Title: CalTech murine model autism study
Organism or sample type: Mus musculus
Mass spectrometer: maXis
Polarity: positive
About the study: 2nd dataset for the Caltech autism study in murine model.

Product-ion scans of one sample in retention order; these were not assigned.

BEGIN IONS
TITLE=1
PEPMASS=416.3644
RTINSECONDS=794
122.0714 2
123.0794 5
138.0654 2
149.0976 4
150.0663 17
151.0756 99
151.1985 2
152.0801 7
163.0759 3
164.0823 3
165.0924 2
176.0814 3
177.0911 6
191.1052 19
205.0836 2
205.1221 3
414.3297 3
416.3642 100
END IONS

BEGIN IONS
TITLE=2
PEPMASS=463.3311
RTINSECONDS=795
223.0562 5
223.0876 8
224.0862 3
235.0863 3
238.0735 3
239.0845 16
251.0802 76
251.1196 3
252.0846 18
253.0941 4
306.1331 3
322.1674 5
333.1983 3
350.1993 24
351.2088 20
352.2092 9
385.2495 3
463.3337 100
END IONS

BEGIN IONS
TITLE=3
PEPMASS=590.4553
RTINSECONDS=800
142.9393 4
188.1070 3
202.1206 11
217.1463 3
310.3090 5
311.3055 2
327.3397 3
511.2882 4
512.2823 2
546.3868 6
547.3963 3
574.4242 24
575.4327 10
576.4427 5
587.5522 8
588.4462 3
588.5499 6
590.4549 100
END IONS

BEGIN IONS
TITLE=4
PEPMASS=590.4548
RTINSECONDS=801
142.9400 5
202.1240 5
216.1299 4
217.1508 6
295.1172 5
309.3256 6
310.3096 17
311.3091 5
327.3368 9
366.2614 4
546.3979 7
547.4329 4
574.4221 42
575.4323 7
576.4390 8
587.5460 16
588.5486 6
590.4556 100
END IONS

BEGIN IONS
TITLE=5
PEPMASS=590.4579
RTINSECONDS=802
142.9375 10
202.1174 6
217.1451 8
267.1284 10
308.1274 11
309.1349 6
310.3102 34
327.3416 9
366.2682 6
449.2957 7
504.3441 6
511.2781 5
574.4244 31
575.4341 17
576.4382 17
587.5487 23
588.5519 17
590.4584 100
END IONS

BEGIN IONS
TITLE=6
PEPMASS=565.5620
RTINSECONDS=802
252.2673 7
264.2683 26
265.2713 9
281.2944 14
282.2775 100
283.2820 21
284.2877 11
299.3040 21
309.3306 14
310.3112 87
311.3131 21
327.3340 25
328.3374 6
544.5065 17
545.4991 7
548.4057 11
562.4348 7
565.5673 74
END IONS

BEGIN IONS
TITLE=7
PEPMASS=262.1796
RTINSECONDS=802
116.9757 8
119.0853 6
127.0763 7
165.0844 3
179.1069 6
188.0789 6
189.0936 9
204.0931 5
205.0979 4
218.1639 6
220.0650 7
243.8450 6
245.1030 5
256.8782 4
257.8820 5
260.0809 5
262.1760 100
END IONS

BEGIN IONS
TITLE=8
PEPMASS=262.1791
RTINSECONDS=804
115.9638 7
141.0733 9
161.0962 12
166.0926 7
206.1115 5
219.1251 6
220.0892 5
233.8845 6
246.1594 14
262.1814 100
END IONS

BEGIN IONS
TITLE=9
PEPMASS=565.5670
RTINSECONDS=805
281.2626 2
281.2957 13
282.2789 61
283.2816 10
284.2899 3
299.3064 19
300.3074 3
309.3272 14
310.3099 65
311.3116 13
327.3357 16
328.3417 3
544.5105 3
548.4081 2
562.3406 3
563.3375 2
563.4263 2
565.5676 100
END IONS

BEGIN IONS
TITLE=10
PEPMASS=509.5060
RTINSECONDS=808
82.9876 7
85.1002 16
95.0823 7
142.9380 39
183.2170 7
184.2100 9
226.2211 12
253.2609 20
254.2477 59
255.2445 13
265.1977 8
271.2742 23
282.2797 100
283.2834 13
299.3028 26
465.3869 7
507.3195 7
509.5042 99
END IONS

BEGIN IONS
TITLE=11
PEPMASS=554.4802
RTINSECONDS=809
76.0405 21
95.0864 7
97.1011 10
121.1026 9
137.1310 7
142.9368 32
219.2103 6
237.2211 28
282.2840 17
312.2179 6
312.2550 100
313.2538 19
326.2701 7
330.2637 38
344.2744 6
511.2874 9
512.2897 7
554.4722 25
END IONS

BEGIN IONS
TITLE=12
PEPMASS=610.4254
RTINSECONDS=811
149.0940 14
173.0855 10
187.1098 7
204.1025 76
205.1015 8
302.1710 9
336.1603 12
337.1669 38
339.2910 7
346.1964 7
348.1630 9
362.1742 16
392.2167 7
459.2840 8
526.3348 32
527.3374 11
607.4567 9
610.4280 100
END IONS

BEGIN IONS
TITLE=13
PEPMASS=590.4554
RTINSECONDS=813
142.9368 9
174.0885 8
294.1100 8
308.1299 26
310.3067 29
322.1388 8
327.3389 21
350.1797 8
377.2069 10
378.2004 11
392.2195 9
570.5308 10
574.4247 9
576.4424 19
578.4562 7
587.5461 22
588.4362 52
590.4531 100
END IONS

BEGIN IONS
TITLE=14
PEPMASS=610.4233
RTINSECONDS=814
145.0987 9
149.0939 15
165.0908 28
204.1016 100
205.1050 18
272.1621 9
303.1777 12
337.1659 34
346.2062 12
352.1959 9
362.1773 16
526.3304 34
562.4348 12
564.4244 19
579.4584 21
607.4566 59
608.4509 23
610.4257 95
END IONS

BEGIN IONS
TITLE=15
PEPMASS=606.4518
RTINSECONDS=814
149.0984 4
165.0916 12
187.1078 7
204.1003 20
254.1189 4
268.0959 9
296.1338 4
337.1656 6
561.4269 11
562.4298 8
563.4333 25
564.4348 15
578.4533 15
579.4590 13
603.4037 16
604.4124 8
604.4797 5
606.4536 100
END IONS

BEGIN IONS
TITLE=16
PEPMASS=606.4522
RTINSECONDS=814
165.0924 16
173.0838 8
204.1013 17
254.1168 6
283.1181 5
296.1220 5
310.3097 5
526.3346 5
561.4308 13
562.4283 7
563.4378 37
564.4366 14
578.4597 25
579.4581 10
603.4068 21
604.4242 8
604.4725 5
606.4507 100
END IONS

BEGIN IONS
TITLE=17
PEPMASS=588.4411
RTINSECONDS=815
177.0548 4
279.1251 6
292.1281 3
307.1160 10
308.1277 12
309.1356 9
310.3095 4
320.1274 6
362.1769 4
418.2362 4
432.2491 3
433.2573 5
488.3148 4
502.3305 6
503.3395 3
517.3569 3
576.4469 10
588.4408 100
END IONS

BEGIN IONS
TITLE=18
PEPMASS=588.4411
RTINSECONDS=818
279.1257 4
294.1090 4
307.1179 8
308.1276 12
310.3110 6
327.3377 3
334.1449 5
360.1988 4
376.1900 4
432.2497 4
460.2858 4
488.3153 4
502.3300 9
516.3446 4
558.3917 4
573.4143 4
576.4543 3
588.4430 100
END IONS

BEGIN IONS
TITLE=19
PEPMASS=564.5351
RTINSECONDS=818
282.2796 100
284.2951 29
285.2443 14
299.2996 23
309.3289 11
310.3100 76
311.3140 22
327.3389 18
546.5194 26
547.5370 10
561.3230 62
561.4103 18
561.5100 10
562.3481 32
562.4265 26
562.4917 10
562.5511 11
564.5358 52
END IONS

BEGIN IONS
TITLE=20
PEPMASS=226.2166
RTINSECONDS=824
97.1030 11
117.9794 16
124.0760 8
125.0697 9
125.1307 6
139.9861 9
143.1127 8
143.9604 9
153.0664 15
158.9957 7
161.9651 15
184.2071 10
185.2101 8
201.1478 8
203.0042 6
207.1870 11
226.2186 100
END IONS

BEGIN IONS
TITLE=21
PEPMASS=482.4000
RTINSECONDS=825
83.0863 3
87.0428 2
174.0903 2
188.1072 3
191.1219 3
202.1216 7
218.1242 4
218.1540 100
219.1255 4
219.1555 19
426.3388 2
480.5088 6
482.3996 27
END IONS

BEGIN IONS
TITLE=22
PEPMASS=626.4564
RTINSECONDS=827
88.0752 5
109.1016 6
137.1299 7
172.0750 7
173.0830 9
186.0907 9
188.1074 7
201.1138 49
202.1207 16
216.1379 100
217.1395 17
223.0638 5
310.1439 14
366.2018 5
409.3132 14
410.3125 5
624.5403 4
626.4574 20
END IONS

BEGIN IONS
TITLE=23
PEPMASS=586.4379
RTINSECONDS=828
226.0987 5
250.0613 10
280.3020 6
298.3078 8
306.1264 20
362.1876 31
363.1929 8
418.2505 45
419.2522 12
427.2514 7
474.3128 91
475.3141 32
530.3744 54
531.3770 14
566.5520 5
576.4399 5
584.5582 14
586.4372 100
END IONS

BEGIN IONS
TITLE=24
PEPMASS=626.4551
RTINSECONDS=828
137.1331 4
144.0814 3
151.0748 6
172.0723 4
173.0842 5
174.0913 4
186.0904 4
187.1003 3
188.1065 5
191.1046 6
201.1154 42
202.1203 10
216.1376 100
217.1429 31
310.1463 3
366.2036 6
409.3097 16
626.4537 26
END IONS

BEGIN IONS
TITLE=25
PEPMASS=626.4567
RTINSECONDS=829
151.0757 5
172.0756 3
173.0828 10
174.0885 3
178.1230 3
186.0902 4
188.1081 6
191.1056 2
201.1143 46
202.1189 13
216.1378 100
217.1430 36
218.1477 3
310.1447 3
366.2072 3
409.3096 11
626.4561 28
END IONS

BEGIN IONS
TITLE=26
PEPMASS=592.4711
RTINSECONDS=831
142.9413 7
188.1038 5
202.1236 8
217.1464 4
310.3400 3
348.2480 4
511.2796 4
529.2850 3
548.4063 8
549.4109 3
576.4420 30
577.4476 13
578.4477 3
589.3458 3
589.3881 5
589.4518 7
590.4775 59
592.4709 100
END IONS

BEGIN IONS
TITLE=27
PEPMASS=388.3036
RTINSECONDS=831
130.0659 2
134.0962 1
150.0366 2
163.0473 3
172.0128 1
174.1279 2
177.0562 3
183.0627 2
186.1292 2
208.9927 1
333.1415 2
337.1292 1
339.1718 2
341.1898 2
364.1587 2
370.3898 3
386.2600 6
388.3022 100
END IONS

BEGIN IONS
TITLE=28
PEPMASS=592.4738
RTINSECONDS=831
110.1037 3
194.9979 4
202.1222 5
203.1224 3
217.1443 4
310.3092 8
311.3039 4
532.4007 4
533.4189 3
548.4063 5
549.4168 5
563.4280 4
576.4384 39
577.4440 9
578.4440 3
589.3746 5
590.4760 84
592.4716 100
END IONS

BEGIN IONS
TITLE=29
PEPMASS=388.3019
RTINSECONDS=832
220.8131 4
262.9129 1
283.1571 2
286.1273 2
287.1605 4
313.1200 2
327.2246 3
328.3026 2
341.1911 2
342.2062 2
347.9056 2
371.2332 2
385.4351 2
388.3018 100
END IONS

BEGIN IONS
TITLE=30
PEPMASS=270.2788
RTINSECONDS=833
85.0989 10
102.0523 7
134.1109 6
174.9850 6
215.0522 6
226.2542 12
227.2266 5
230.9328 6
255.1957 5
268.2759 8
270.2752 100
END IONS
